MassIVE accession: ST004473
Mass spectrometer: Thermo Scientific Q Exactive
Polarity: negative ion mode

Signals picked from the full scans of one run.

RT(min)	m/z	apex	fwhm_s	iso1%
3.73	393.278	9.9e5	22	-
3.73	116.929	2.9e5	39	-
3.73	339.200	5.6e5	25	-
3.73	367.244	5.4e5	22	-
3.74	394.281	2.2e5	22	-
3.75	126.905	3.8e5	30	-
3.75	311.169	9.5e5	26	20
3.76	325.185	8.3e5	25	-
3.76	253.218	7.6e5	13	-
3.76	297.153	4.9e5	27	-
3.76	366.250	3.3e5	23	-
3.76	279.615	2.3e5	12	-
3.78	221.082	4.3e5	13	17
3.78	106.041	2.7e5	2	-
3.79	241.218	5.6e5	14	-
3.80	255.197	5.7e5	12	19
3.80	208.986	2.3e5	20	-
3.80	372.304	2.2e5	24	-
3.80	118.001	2.1e5	126	-
3.82	248.080	1.1e6	14	25
3.82	323.091	2.3e5	18	-
3.82	227.202	9.6e5	14	-
3.82	215.056	3.2e5	19	-
3.82	116.004	3.0e5	139	-
3.85	289.130	7.1e5	15	-
3.85	161.009	8.8e5	15	-
3.86	117.019	1.4e6	16	6
3.86	223.997	5.5e5	10	-
3.86	146.025	3.4e5	31	-
3.87	199.171	8.9e5	11	-
3.88	297.244	2.6e5	15	-
3.88	329.153	2.6e5	13	-
3.88	275.114	3.3e5	23	-
3.88	245.067	2.9e5	22	-
3.90	229.145	4.6e5	19	-
3.91	293.176	7.8e5	13	-
3.91	277.130	3.3e5	20	-
3.92	269.213	4.9e5	12	-
3.93	171.139	8.2e5	9	-
3.93	253.085	2.7e5	15	-
3.94	172.041	3.2e5	13	-
3.94	299.260	2.7e5	8	-
3.96	217.108	4.7e5	10	-
3.96	241.181	2.7e5	8	-
3.96	299.078	3.2e5	11	-
3.97	177.041	5.5e5	13	-
3.97	106.041	4.0e5	2	-
3.97	243.160	3.1e5	12	-
3.97	148.041	4.2e5	20	-
3.98	273.135	1.6e6	11	14
3.98	297.099	3.3e5	7	-
3.98	227.166	1.3e6	6	15
3.98	512.269	9.7e5	7	32
3.98	333.092	4.7e5	5	20
3.98	179.035	4.4e5	7	-
3.98	271.228	3.5e5	6	-
3.98	163.077	3.5e5	6	-
3.98	192.049	2.2e5	5	-
3.98	311.223	2.2e5	7	-
3.99	189.041	3.4e5	20	-
4.00	143.108	1.6e6	5	9
4.00	496.274	3.4e5	5	-
4.00	201.041	2.8e5	11	-
4.01	149.061	6.2e5	5	-
4.01	285.098	3.1e5	10	-
4.01	259.083	6.9e5	10	-
4.01	555.273	4.5e5	5	35
4.01	241.031	4.3e5	5	-
4.01	283.192	3.2e5	12	-
4.01	271.083	2.7e5	13	-
4.01	345.156	2.3e5	13	-
4.02	202.091	1.5e6	5	-
4.02	299.187	1.5e6	5	17
4.02	507.273	1.2e6	4	26
4.02	255.088	1.2e6	10	14
4.02	265.075	1.2e6	4	-
4.02	283.155	8.3e5	4	16
4.02	123.045	7.8e5	7	-
4.02	301.130	5.5e5	8	-
4.02	269.103	5.1e5	6	-
4.02	287.114	5.0e5	13	-
4.02	241.012	4.7e5	5	-
4.02	313.166	4.2e5	6	-
4.02	283.119	4.2e5	6	-
4.02	359.172	4.0e5	8	-
4.02	199.061	3.8e5	7	-
4.02	141.056	3.7e5	7	-
4.02	287.187	3.5e5	5	-
4.02	315.182	3.5e5	5	-
4.02	329.161	3.4e5	6	-
4.02	287.150	3.2e5	5	-
4.02	341.161	3.2e5	5	-
4.02	217.072	2.8e5	20	-
4.02	327.146	2.7e5	6	-
4.02	317.125	2.7e5	10	-
4.02	225.077	2.7e5	6	-
4.02	303.109	2.6e5	13	-
4.02	357.229	2.5e5	5	-
4.02	766.540	2.5e5	5	64
4.02	152.996	2.4e5	7	-
4.02	238.068	2.4e5	5	-
4.02	381.193	2.2e5	5	-
4.02	301.166	2.1e5	6	-
4.02	355.213	2.1e5	4	-
4.02	381.132	2.1e5	11	-
4.02	343.140	2.1e5	9	-
4.02	167.035	1.3e6	6	-
4.02	257.140	1.3e6	4	14
4.02	271.119	1.1e6	6	14
4.02	255.160	9.8e5	4	16
4.02	227.093	8.8e5	6	-
4.02	185.082	7.9e5	6	-
4.02	844.566	7.8e5	7	-
4.02	299.150	7.3e5	4	16
4.02	239.129	7.2e5	4	-
4.02	253.145	7.2e5	6	-
4.02	241.108	6.5e5	6	-
4.02	211.134	6.0e5	4	-
4.02	187.061	5.8e5	10	-
4.02	185.046	5.5e5	10	-
4.02	269.176	5.4e5	5	-
4.02	271.155	5.2e5	5	-
4.02	285.135	5.1e5	6	-
4.02	113.061	4.8e5	10	-
4.02	229.072	4.7e5	9	-
4.02	239.093	4.6e5	6	-
4.02	243.088	4.2e5	12	-
4.02	313.203	4.1e5	5	-
4.02	125.061	4.0e5	5	-
4.02	343.177	3.7e5	6	-
4.02	153.092	3.7e5	5	-
4.02	313.130	3.6e5	7	-
4.02	299.114	3.3e5	14	-
4.02	271.192	3.2e5	4	-
4.02	159.103	2.9e5	8	-
4.02	311.127	2.9e5	7	-
4.02	379.153	2.9e5	5	-
4.02	275.150	2.8e5	7	-
4.02	311.151	2.7e5	5	-
4.02	327.182	2.7e5	5	-
4.02	325.202	2.6e5	6	-
4.02	281.140	2.4e5	5	-
4.02	309.112	2.4e5	13	-
4.02	357.192	2.4e5	6	-
4.02	253.108	2.4e5	6	-
4.02	395.148	2.4e5	6	-
4.02	868.562	2.3e5	6	-
4.02	843.536	2.3e5	6	-
4.02	343.213	2.3e5	5	-
4.02	159.030	2.2e5	19	-
4.02	313.239	2.2e5	5	-
4.02	311.187	2.2e5	4	-
4.02	397.187	2.2e5	5	-
4.02	197.118	2.2e5	4	-
4.02	193.051	2.1e5	7	-
4.02	355.177	2.1e5	6	-
4.03	187.098	1.3e6	4	8
4.03	199.134	1.3e6	4	13
4.03	145.087	1.0e6	4	-
4.03	233.103	9.2e5	5	-
4.03	762.509	8.3e5	5	44
4.03	143.071	7.4e5	32	-
4.03	197.082	6.9e5	5	-
4.03	201.113	6.6e5	4	-
4.03	255.124	5.8e5	5	-
4.03	335.163	5.2e5	4	-
4.03	369.301	5.2e5	4	22
4.03	285.171	5.0e5	4	-
4.03	315.146	4.9e5	7	-
4.03	273.098	4.8e5	25	-
4.03	738.509	4.5e5	5	46
4.03	297.171	4.4e5	4	-
4.03	335.127	4.2e5	4	-
4.03	249.127	4.1e5	3	-
4.03	169.087	3.9e5	6	-
4.03	846.563	3.5e5	7	41
4.03	341.197	3.4e5	5	-
4.03	131.071	3.3e5	5	-
4.03	864.532	3.1e5	5	50
4.03	325.106	3.0e5	5	-
4.03	331.140	2.8e5	9	-
4.03	337.106	2.6e5	5	-
4.03	157.087	2.6e5	10	-
4.03	351.122	2.6e5	4	-
4.03	127.077	2.5e5	5	-
4.03	225.113	2.5e5	5	-
4.03	205.035	2.2e5	6	-
4.03	307.132	2.1e5	3	-
4.03	864.577	1.0e6	5	54
4.03	227.129	9.5e5	4	13
4.03	245.103	8.7e5	6	-
4.03	868.608	6.1e5	5	58
4.03	201.077	4.8e5	6	-
4.03	357.156	3.8e5	5	-
4.03	269.140	3.6e5	5	-
4.03	295.096	3.4e5	3	-
4.03	229.181	3.4e5	4	-
4.03	307.096	3.4e5	4	-
4.03	293.080	3.3e5	5	-
4.03	136.077	3.2e5	5	-
